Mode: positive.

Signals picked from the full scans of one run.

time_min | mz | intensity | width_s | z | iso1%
17.03 | 967.519 | 3.6e1 | 4 | - | -
17.03 | 1127.482 | 3.6e1 | 4 | - | -
17.03 | 982.642 | 3.2e1 | 7 | - | -
17.03 | 573.506 | 3.0e1 | 6 | - | -
17.04 | 593.401 | 4.9e1 | 3 | - | -
17.04 | 642.596 | 4.7e1 | 4 | - | -
17.04 | 563.529 | 4.1e1 | 5 | - | -
17.04 | 643.586 | 3.8e1 | 6 | - | -
17.04 | 641.570 | 3.0e1 | 3 | - | -
17.04 | 792.599 | 2.9e1 | 3 | - | -
17.04 | 1024.669 | 2.9e1 | 5 | 1 | 74
17.05 | 915.457 | 6.6e1 | 10 | 1 | 74
17.05 | 1066.566 | 5.5e1 | 9 | 1 | 78
17.05 | 498.495 | 3.3e1 | 4 | - | -
17.05 | 888.523 | 3.2e1 | 5 | - | -
17.05 | 1095.538 | 3.1e1 | 6 | - | -
17.05 | 625.529 | 3.0e1 | 6 | - | -
17.05 | 532.483 | 2.8e1 | 5 | - | -
17.05 | 520.493 | 2.7e1 | 4 | - | -
17.05 | 909.469 | 2.5e1 | 5 | - | -
17.05 | 713.665 | 2.3e1 | 5 | - | -
17.05 | 927.487 | 2.2e1 | 8 | - | -
17.06 | 652.661 | 7.0e1 | 5 | - | -
17.06 | 928.554 | 5.2e1 | 6 | - | -
17.06 | 593.584 | 4.6e1 | 4 | - | -
17.06 | 553.549 | 3.7e1 | 6 | - | -
17.06 | 508.482 | 2.9e1 | 3 | - | -
17.06 | 547.503 | 2.8e1 | 5 | - | -
17.06 | 596.611 | 8.4e1 | 5 | - | -
17.06 | 607.599 | 5.6e1 | 4 | - | -
17.06 | 635.626 | 5.5e1 | 5 | - | -
17.06 | 579.556 | 4.8e1 | 6 | - | -
17.06 | 598.619 | 3.2e1 | 4 | - | -
17.06 | 549.519 | 3.0e1 | 5 | - | -
17.06 | 712.652 | 2.8e1 | 5 | - | -
17.06 | 391.290 | 2.5e1 | 3 | - | -
17.07 | 638.647 | 7.9e1 | 2 | - | -
17.07 | 568.583 | 7.0e1 | 5 | - | -
17.07 | 664.668 | 6.9e1 | 6 | - | -
17.07 | 633.612 | 6.4e1 | 4 | - | -
17.07 | 646.618 | 6.1e1 | 4 | - | -
17.07 | 538.539 | 5.9e1 | 4 | - | -
17.07 | 637.639 | 5.2e1 | 6 | - | -
17.07 | 888.509 | 3.5e1 | 5 | - | -
17.07 | 559.491 | 2.9e1 | 4 | - | -
17.07 | 558.502 | 2.7e1 | 7 | - | -
17.07 | 509.479 | 2.3e1 | 3 | - | -
17.08 | 368.392 | 7.3e1 | 5 | - | -
17.08 | 538.529 | 5.9e1 | 7 | - | -
17.08 | 668.606 | 4.0e1 | 5 | - | -
17.08 | 496.484 | 2.9e1 | 5 | - | -
17.08 | 916.479 | 2.5e1 | 3 | - | -
17.08 | 528.550 | 2.2e1 | 6 | - | -
17.09 | 690.686 | 7.2e1 | 6 | - | -
17.09 | 688.663 | 7.1e1 | 5 | - | -
17.09 | 582.598 | 6.8e1 | 3 | - | -
17.09 | 644.608 | 6.5e1 | 9 | - | -
17.09 | 673.626 | 5.1e1 | 6 | - | -
17.09 | 625.650 | 4.6e1 | 6 | - | -
17.09 | 683.626 | 3.2e1 | 4 | - | -
17.10 | 590.565 | 7.5e1 | 10 | - | -
17.10 | 550.533 | 5.7e1 | 7 | - | -
17.10 | 642.589 | 5.4e1 | 7 | - | -
17.10 | 670.620 | 5.1e1 | 8 | - | -
17.10 | 563.535 | 4.9e1 | 4 | - | -
17.10 | 720.706 | 4.4e1 | 4 | - | -
17.10 | 724.705 | 3.3e1 | 4 | - | -
17.10 | 430.921 | 3.0e1 | 4 | - | -
17.10 | 867.434 | 2.5e1 | 9 | - | -
17.11 | 552.556 | 7.6e1 | 3 | - | -
17.11 | 748.522 | 6.0e1 | 3 | - | -
17.11 | 663.648 | 4.7e1 | 7 | - | -
17.11 | 611.637 | 4.6e1 | 5 | - | -
17.11 | 737.548 | 3.8e1 | 4 | - | -
17.11 | 393.297 | 2.9e1 | 7 | - | -
17.11 | 887.459 | 2.8e1 | 10 | - | -
17.11 | 827.395 | 2.7e1 | 6 | - | -
17.11 | 1104.733 | 2.3e1 | 3 | - | -
17.12 | 747.531 | 7.7e1 | 5 | - | -
17.12 | 562.532 | 6.2e1 | 6 | - | -
17.12 | 623.616 | 5.9e1 | 6 | - | -
17.12 | 158.966 | 5.3e1 | 7 | - | -
17.12 | 273.168 | 5.3e1 | 32 | - | -
17.12 | 677.661 | 5.2e1 | 6 | - | -
17.12 | 716.678 | 5.0e1 | 3 | - | -
17.12 | 700.668 | 4.6e1 | 8 | - | -
17.12 | 736.529 | 4.5e1 | 4 | - | -
17.12 | 728.697 | 4.1e1 | 11 | - | -
17.12 | 1103.758 | 3.9e1 | 4 | - | -
17.12 | 584.609 | 3.7e1 | 11 | - | -
17.12 | 557.470 | 2.1e1 | 11 | - | -
17.12 | 907.458 | 2.0e1 | 5 | - | -
17.12 | 664.662 | 8.5e1 | 7 | - | -
17.12 | 646.628 | 7.8e1 | 7 | - | -
17.12 | 652.666 | 7.4e1 | 4 | - | -
17.12 | 702.693 | 6.4e1 | 3 | - | -
17.12 | 605.575 | 6.3e1 | 6 | - | -
17.12 | 591.557 | 5.6e1 | 6 | - | -
17.12 | 640.597 | 5.3e1 | 5 | - | -
17.12 | 628.572 | 4.6e1 | 4 | - | -
17.12 | 687.650 | 4.4e1 | 3 | - | -
17.12 | 657.603 | 4.2e1 | 4 | - | -
17.12 | 665.469 | 3.9e1 | 4 | - | -
17.12 | 766.747 | 3.5e1 | 4 | - | -
17.12 | 547.491 | 2.9e1 | 4 | - | -
17.12 | 304.975 | 2.7e1 | 9 | - | -
17.12 | 506.466 | 2.4e1 | 8 | - | -
17.12 | 611.524 | 2.3e1 | 7 | - | -
17.12 | 484.482 | 2.3e1 | 3 | - | -
17.13 | 618.594 | 8.6e1 | 9 | - | -
17.13 | 616.573 | 7.1e1 | 10 | - | -
17.13 | 688.673 | 6.5e1 | 8 | - | -
17.13 | 550.531 | 6.4e1 | 5 | - | -
17.13 | 704.691 | 6.3e1 | 4 | - | -
17.13 | 680.684 | 4.8e1 | 7 | - | -
17.13 | 714.662 | 4.1e1 | 4 | - | -
17.13 | 520.482 | 3.9e1 | 9 | - | -
17.13 | 523.506 | 2.6e1 | 5 | - | -
17.13 | 102.091 | 2.6e1 | 4 | - | -
17.14 | 678.663 | 7.7e1 | 5 | - | -
17.14 | 413.276 | 5.6e1 | 3 | - | -
17.14 | 637.643 | 5.3e1 | 4 | - | -
17.14 | 560.514 | 4.5e1 | 13 | - | -
17.14 | 684.200 | 3.7e1 | 4 | - | -
17.14 | 556.576 | 3.5e1 | 11 | - | -
17.14 | 469.920 | 3.2e1 | 3 | - | -
17.14 | 570.484 | 2.8e1 | 4 | - | -
17.14 | 792.575 | 2.7e1 | 4 | - | -
17.15 | 580.575 | 8.6e1 | 3 | - | -
17.15 | 692.693 | 7.4e1 | 7 | - | -
17.15 | 686.656 | 5.4e1 | 12 | - | -
17.15 | 732.714 | 5.2e1 | 11 | - | -
17.15 | 551.532 | 4.9e1 | 15 | - | -
17.15 | 572.521 | 3.6e1 | 9 | - | -
17.15 | 685.644 | 3.5e1 | 4 | - | -
17.15 | 685.199 | 3.5e1 | 3 | - | -
17.15 | 736.718 | 3.3e1 | 7 | - | -
17.15 | 525.512 | 3.0e1 | 4 | - | -
17.15 | 749.720 | 2.9e1 | 5 | - | -
17.16 | 672.640 | 6.0e1 | 9 | - | -
17.16 | 684.214 | 5.2e1 | 9 | - | -
17.16 | 583.601 | 4.7e1 | 12 | - | -
17.16 | 697.648 | 4.5e1 | 12 | - | -
17.16 | 600.538 | 4.4e1 | 5 | - | -
17.16 | 738.705 | 4.2e1 | 5 | - | -
17.16 | 535.500 | 3.4e1 | 4 | - | -
17.16 | 698.222 | 2.9e1 | 8 | - | -
17.16 | 215.122 | 2.8e1 | 4 | - | -
17.16 | 689.168 | 2.5e1 | 7 | - | -
17.16 | 566.890 | 2.1e1 | 5 | - | -
17.17 | 688.660 | 7.6e1 | 11 | 1 | 68
17.17 | 638.654 | 7.4e1 | 8 | - | -
17.17 | 619.590 | 7.1e1 | 23 | - | -
17.17 | 536.518 | 6.0e1 | 10 | - | -
17.17 | 526.534 | 4.8e1 | 3 | - | -
17.17 | 655.594 | 4.5e1 | 5 | - | -
17.17 | 859.607 | 3.8e1 | 8 | - | -
17.17 | 740.692 | 3.4e1 | 12 | - | -
17.17 | 669.615 | 3.3e1 | 5 | - | -
17.17 | 679.683 | 4.6e1 | 5 | - | -
17.17 | 859.626 | 3.9e1 | 5 | - | -
17.17 | 570.594 | 2.9e1 | 5 | - | -
17.17 | 822.557 | 2.5e1 | 4 | - | -
17.17 | 498.908 | 2.3e1 | 3 | - | -
17.17 | 958.567 | 2.1e1 | 4 | - | -
17.17 | 607.411 | 2.1e1 | 5 | - | -
17.18 | 568.574 | 7.1e1 | 11 | - | -
17.18 | 644.601 | 7.1e1 | 4 | - | -
17.18 | 623.628 | 6.3e1 | 7 | - | -
17.18 | 524.517 | 5.5e1 | 14 | - | -
17.18 | 641.584 | 4.7e1 | 4 | - | -
17.18 | 615.553 | 4.3e1 | 4 | - | -
17.19 | 685.631 | 4.8e1 | 8 | - | -
17.19 | 654.601 | 4.8e1 | 3 | - | -
17.19 | 522.504 | 4.7e1 | 9 | - | -
17.19 | 599.522 | 4.1e1 | 5 | - | -
17.19 | 894.500 | 4.1e1 | 6 | - | -
17.19 | 795.513 | 2.8e1 | 2 | - | -
17.19 | 860.616 | 2.3e1 | 13 | - | -
17.20 | 590.559 | 7.8e1 | 12 | - | -
17.20 | 607.597 | 7.0e1 | 4 | - | -
17.20 | 609.604 | 7.0e1 | 13 | - | -
17.20 | 548.514 | 5.6e1 | 14 | - | -
17.20 | 659.613 | 5.4e1 | 4 | - | -
17.20 | 643.590 | 5.2e1 | 8 | - | -
17.20 | 673.638 | 4.6e1 | 5 | - | -
17.20 | 689.671 | 4.4e1 | 7 | - | -
17.20 | 586.527 | 4.2e1 | 19 | - | -
17.21 | 605.575 | 7.2e1 | 15 | - | -
17.21 | 668.622 | 6.4e1 | 5 | - | -
17.21 | 718.700 | 6.4e1 | 13 | 1 | 51
17.21 | 675.659 | 5.5e1 | 4 | - | -
17.21 | 691.671 | 4.7e1 | 10 | - | -
17.21 | 215.128 | 4.2e1 | 7 | - | -
17.21 | 496.486 | 4.0e1 | 7 | - | -
17.21 | 724.675 | 3.8e1 | 7 | - | -
17.21 | 482.484 | 2.0e1 | 4 | - | -
17.22 | 526.527 | 5.1e1 | 4 | - | -
17.22 | 563.536 | 4.8e1 | 4 | - | -
17.22 | 527.535 | 3.2e1 | 5 | - | -
